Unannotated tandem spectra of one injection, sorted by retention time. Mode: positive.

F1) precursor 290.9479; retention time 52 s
148.972 (19), 166.982 (3), 212.934 (100), 230.944 (38)

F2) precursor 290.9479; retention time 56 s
148.972 (18), 166.982 (3), 212.934 (100), 230.944 (42)

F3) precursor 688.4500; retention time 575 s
298.238 (100)

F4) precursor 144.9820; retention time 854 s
75.031 (2), 89.933 (2), 98.096 (13), 101.071 (3), 103.955 (30), 114.112 (2), 121.966 (100), 131.961 (4), 144.982 (12)

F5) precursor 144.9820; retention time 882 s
79.004 (3), 79.051 (3), 92.896 (4), 98.096 (6), 103.956 (8), 121.966 (100), 144.982 (14)

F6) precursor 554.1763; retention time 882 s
92.908 (12), 180.143 (13), 180.955 (13), 223.064 (37), 240.134 (13), 285.010 (32), 299.062 (25), 311.821 (15), 355.071 (100), 476.706 (12)

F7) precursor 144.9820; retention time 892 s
98.096 (7), 103.955 (8), 121.966 (100), 144.982 (18)

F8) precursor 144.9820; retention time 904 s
103.955 (29), 121.966 (100), 138.025 (5)

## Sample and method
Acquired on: Orbitrap Fusion
Preparation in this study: Standard dissolved in DMSO, then diluted with water to 1:4 DMSO:water. Analysed on an Orbitrap Fusion with MS and MS/MS.
Method: positive mode, Orbitrap Fusion
Run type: standard
Material: globomycin standard
Data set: Globomycin standard mass spectrums positive and negative mode MS and MS/MS
